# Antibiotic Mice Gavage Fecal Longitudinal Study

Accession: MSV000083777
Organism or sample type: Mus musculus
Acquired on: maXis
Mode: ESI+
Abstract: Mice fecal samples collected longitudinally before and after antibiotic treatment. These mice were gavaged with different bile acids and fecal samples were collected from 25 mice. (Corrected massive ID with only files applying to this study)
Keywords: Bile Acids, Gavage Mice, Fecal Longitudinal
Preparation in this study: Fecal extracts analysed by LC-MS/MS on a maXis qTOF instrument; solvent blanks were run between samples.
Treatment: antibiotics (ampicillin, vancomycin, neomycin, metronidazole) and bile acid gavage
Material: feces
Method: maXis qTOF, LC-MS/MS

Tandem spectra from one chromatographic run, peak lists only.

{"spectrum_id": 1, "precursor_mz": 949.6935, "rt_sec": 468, "peakList": {"109.0974": 4,"125.1282": 6,"135.0832": 4,"135.1154": 5,"137.1290": 9,"141.0209": 10,"148.1267": 4,"149.1282": 3,"161.1304": 6,"165.1643": 4,"179.1762": 4,"189.1571": 6,"201.1594": 3,"203.1514": 3,"203.1777": 9,"208.2114": 3,"215.1742": 4,"217.1934": 4,"235.2187": 3,"243.2091": 6,"245.2254": 12,"260.2365": 3,"262.2187": 3,"263.2348": 20,"285.2543": 3,"289.2821": 3,"299.2643": 5,"306.1944": 3,"337.2752": 25,"338.2767": 4,"355.2912": 9,"377.2575": 8,"383.3658": 100,"384.3640": 23,"401.3826": 25,"402.3795": 4}}

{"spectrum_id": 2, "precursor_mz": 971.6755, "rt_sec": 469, "peakList": {"157.0816": 6,"163.1091": 7,"189.1646": 7,"198.9866": 9,"199.0201": 100,"200.0045": 6,"200.0242": 11,"215.1650": 6,"293.2034": 6,"295.0892": 6,"337.2724": 7,"356.2915": 6,"377.2597": 51,"378.2718": 17,"383.3744": 9,"406.2271": 7,"413.2336": 6,"441.3532": 7,"459.3794": 17,"461.2191": 6,"473.2759": 7,"502.0904": 6,"578.9926": 7,"617.2051": 6,"617.4077": 73,"618.4094": 40,"619.3986": 17,"621.3900": 10,"687.3967": 6,"776.8376": 6,"938.5123": 7,"956.4316": 6,"967.7220": 6}}

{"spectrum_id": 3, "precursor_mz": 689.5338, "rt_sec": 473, "peakList": {"215.0283": 2,"221.1345": 2,"331.2288": 4,"332.2344": 5,"333.1558": 3,"333.2289": 2,"335.1232": 2,"335.2565": 19,"336.2551": 6,"377.1939": 3,"377.2658": 100,"378.2690": 22}}

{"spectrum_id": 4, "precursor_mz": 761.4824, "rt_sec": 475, "peakList": {"86.0995": 3,"184.0723": 88,"185.0778": 6,"383.2814": 2,"498.3138": 2,"664.4431": 6,"665.4408": 6,"717.4603": 2,"743.4669": 2,"761.4792": 100}}

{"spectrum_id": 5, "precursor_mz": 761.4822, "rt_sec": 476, "peakList": {"124.9994": 1,"134.0896": 2,"184.0728": 52,"185.0775": 2,"277.2121": 1,"285.1217": 2,"377.2617": 1,"449.3141": 1,"498.3597": 1,"618.4165": 1,"646.4273": 3,"664.3436": 1,"664.4246": 6,"665.4229": 6,"717.4620": 3,"743.4659": 2,"743.5003": 2,"759.4413": 2,"761.4828": 100}}

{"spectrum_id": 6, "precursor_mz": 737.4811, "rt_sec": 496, "peakList": {"120.0779": 2,"184.0728": 28,"185.0770": 2,"377.2733": 3,"378.2733": 3,"379.2809": 90,"380.2857": 24,"381.2916": 4,"640.4304": 9,"641.4366": 2,"693.4473": 3,"694.4634": 2,"737.4797": 100}}

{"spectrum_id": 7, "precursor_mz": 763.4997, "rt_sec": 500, "peakList": {"184.0728": 100,"185.0791": 6,"186.0719": 3,"379.2726": 3,"763.4953": 35}}

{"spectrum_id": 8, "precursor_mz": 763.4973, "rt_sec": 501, "peakList": {"184.0728": 94,"185.0750": 7,"186.0788": 2,"285.1149": 2,"379.2841": 3,"405.2930": 3,"620.4474": 2,"666.4448": 5,"667.4483": 2,"668.4482": 2,"719.4777": 2,"763.4990": 100}}

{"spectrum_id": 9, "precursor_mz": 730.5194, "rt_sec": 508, "peakList": {"124.9965": 5,"133.1058": 5,"159.1222": 5,"165.1330": 6,"184.0363": 7,"184.0735": 100,"199.1755": 5,"215.1773": 5,"239.1754": 6,"267.2052": 5,"279.2261": 10,"306.2810": 24,"307.2758": 7,"728.4583": 6}}

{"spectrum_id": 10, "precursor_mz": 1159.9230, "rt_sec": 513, "peakList": {"131.0830": 5,"264.2378": 6,"505.3497": 5,"557.4534": 6,"591.4568": 100,"592.4656": 39,"593.4681": 18}}

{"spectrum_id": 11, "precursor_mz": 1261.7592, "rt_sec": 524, "peakList": {"186.0799": 5,"204.0863": 15,"205.0905": 3,"366.1377": 100,"367.1397": 19,"368.1462": 5}}

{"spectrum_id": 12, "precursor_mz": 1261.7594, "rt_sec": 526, "peakList": {"186.0762": 3,"204.0874": 18,"205.0876": 3,"366.0640": 2,"366.1402": 100,"367.1435": 17,"368.1453": 3}}

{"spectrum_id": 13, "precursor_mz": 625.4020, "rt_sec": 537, "peakList": {"118.0861": 2,"125.9879": 5,"133.0888": 2,"147.0831": 2,"181.8523": 2,"184.0669": 3,"201.1537": 2,"212.9046": 4,"227.9590": 3,"246.9286": 3,"266.9275": 3,"267.9389": 3,"279.2331": 2,"280.2136": 2,"287.1657": 3,"289.9412": 2,"290.9310": 3,"331.9564": 3,"334.9307": 3,"393.9632": 2,"394.9752": 3,"413.9820": 2,"415.9709": 5,"455.9925": 4,"475.9962": 6,"477.9364": 3,"477.9941": 5,"478.9808": 4,"540.0048": 19,"540.9974": 4,"558.0092": 5,"621.8774": 3,"622.0295": 100,"623.0358": 33}}

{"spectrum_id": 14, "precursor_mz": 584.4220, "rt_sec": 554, "peakList": {"105.0688": 11,"107.0863": 13,"119.0852": 23,"121.1039": 14,"133.1019": 18,"137.0970": 10,"143.0853": 9,"145.1008": 27,"147.1162": 10,"157.1003": 19,"158.1076": 11,"159.1165": 21,"163.1120": 13,"165.0888": 22,"171.1182": 15,"173.1329": 23,"175.1489": 16,"183.1181": 13,"185.1336": 22,"187.1458": 18,"195.1185": 9,"197.1315": 19,"201.1636": 12,"203.1429": 14,"211.1453": 10,"221.1541": 42,"225.1621": 10,"286.1312": 15,"299.1381": 100,"299.2018": 9,"300.1446": 21,"325.2190": 10,"352.2380": 22,"365.2464": 9,"504.3551": 22,"505.3616": 10}}

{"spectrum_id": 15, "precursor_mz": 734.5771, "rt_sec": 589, "peakList": {"111.0833": 7,"135.1179": 6,"174.1045": 8,"184.0723": 98,"194.2480": 6,"197.1345": 5,"198.2185": 6,"212.2066": 6,"219.2087": 5,"247.2450": 7,"264.2632": 22,"265.2513": 17,"272.2467": 7,"282.2243": 6,"282.2762": 87,"283.2533": 6,"283.2804": 13,"300.2881": 48,"301.2899": 17,"314.2630": 7,"315.2714": 5,"318.2979": 12,"372.1445": 5,"441.1443": 5,"518.4804": 9,"519.4819": 8,"536.4972": 24,"537.4834": 5,"537.5137": 5,"554.5159": 100,"555.5196": 17,"556.5226": 9,"572.5200": 30,"573.5261": 20,"574.5349": 8,"639.3893": 5}}

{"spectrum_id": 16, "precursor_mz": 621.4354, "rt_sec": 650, "peakList": {"142.9392": 100,"175.1327": 73,"188.0282": 47,"205.1958": 52,"291.2193": 43,"389.2570": 47,"409.7898": 54,"447.2915": 56,"477.9838": 46,"540.0071": 56,"587.4490": 52}}

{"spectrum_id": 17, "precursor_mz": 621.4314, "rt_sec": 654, "peakList": {"117.0903": 100,"132.9886": 33,"135.1096": 20,"136.0145": 26,"175.1339": 47,"176.0546": 20,"198.8531": 20,"233.1290": 23,"233.1711": 33,"251.1265": 27,"251.1870": 22,"309.9952": 20,"447.2975": 31,"539.9990": 20,"563.3858": 26}}

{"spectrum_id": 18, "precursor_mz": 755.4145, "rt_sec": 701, "peakList": {"138.9039": 10,"146.9814": 5,"213.9856": 5,"254.8153": 4,"359.2543": 4,"386.9848": 4,"551.3333": 6,"639.4036": 14,"639.4935": 100,"640.5005": 35,"641.5071": 7,"642.5093": 4}}

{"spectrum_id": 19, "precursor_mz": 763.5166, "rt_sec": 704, "peakList": {"82.9443": 7,"101.0710": 100,"150.9965": 9,"338.2609": 6,"372.9319": 5,"639.4378": 10,"639.4926": 43,"640.4992": 10,"641.5027": 9}}

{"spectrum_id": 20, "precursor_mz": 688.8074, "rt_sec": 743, "peakList": {"99.0796": 11,"115.0746": 8,"117.0873": 8,"157.1203": 20,"175.1317": 11,"186.1239": 43,"215.1502": 17,"233.1781": 14,"244.1689": 10,"248.1484": 8,"248.8258": 8,"273.1820": 10,"302.2108": 9,"305.8771": 9,"313.2004": 9,"342.2170": 9,"371.7423": 10,"380.2486": 17,"380.7401": 17,"389.2439": 9,"409.2652": 20,"438.2916": 31,"447.2978": 21,"467.3147": 11,"496.3403": 11,"497.3290": 8,"505.3376": 10,"563.3686": 13,"621.4232": 19,"622.4347": 11,"679.4562": 27,"680.4595": 17,"685.4352": 16,"686.4385": 15,"686.8031": 100,"687.1370": 51}}

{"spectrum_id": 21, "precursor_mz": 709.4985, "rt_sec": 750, "peakList": {"120.9519": 6,"272.9774": 6,"274.9247": 6,"339.2779": 13,"537.1449": 5,"641.5073": 100,"642.4033": 6,"642.5118": 55,"643.0500": 6,"643.5132": 15}}

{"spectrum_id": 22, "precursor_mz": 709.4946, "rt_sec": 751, "peakList": {"132.1114": 7,"339.2881": 6,"409.7792": 5,"641.5089": 100,"642.5131": 51,"643.5139": 13}}

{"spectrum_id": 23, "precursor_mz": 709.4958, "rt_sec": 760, "peakList": {"132.1050": 4,"134.9974": 10,"212.9865": 5,"361.2532": 5,"390.2421": 5,"437.1583": 8,"447.2968": 7,"463.8835": 6,"641.3510": 5,"641.4420": 13,"641.5109": 100,"642.5134": 33,"643.5273": 10,"644.8582": 5,"706.1561": 5,"706.8176": 6}}

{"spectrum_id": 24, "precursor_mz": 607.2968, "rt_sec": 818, "peakList": {"110.0756": 7,"120.0789": 16,"129.0645": 6,"130.0895": 10,"136.0753": 24,"147.1149": 7,"148.0477": 6,"156.0791": 7,"157.1269": 6,"185.0601": 6,"196.1372": 6,"203.0514": 6,"207.1221": 20,"225.1057": 6,"235.1214": 26,"237.1225": 100,"239.1330": 7,"246.1883": 6,"264.8697": 10,"265.1175": 62,"266.1170": 14,"270.2318": 6,"282.8841": 9,"285.1351": 6,"311.1413": 6,"314.1520": 10,"367.1562": 7,"382.1786": 7,"412.1952": 8,"413.2074": 8,"449.8123": 6,"460.8644": 7,"497.2083": 11,"520.2601": 6,"579.4053": 8,"590.2731": 7}}

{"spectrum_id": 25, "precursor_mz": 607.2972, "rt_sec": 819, "peakList": {"110.0690": 5,"120.0803": 19,"130.0872": 9,"136.0745": 5,"147.1144": 9,"166.0636": 9,"195.0674": 4,"207.0945": 4,"228.1746": 4,"235.1188": 32,"237.1243": 100,"238.1147": 6,"238.1335": 8,"245.1607": 4,"246.1862": 6,"259.1433": 4,"265.0918": 8,"265.1205": 45,"266.1201": 8,"271.9791": 4,"277.8912": 4,"281.8818": 4,"358.8986": 4,"382.1859": 7,"412.1845": 7,"438.2059": 4,"445.2261": 4,"454.2269": 5,"487.1581": 4,"532.3066": 4,"542.8430": 4,"557.8543": 5,"568.5621": 4,"583.2284": 4,"589.3466": 5,"590.3465": 7}}
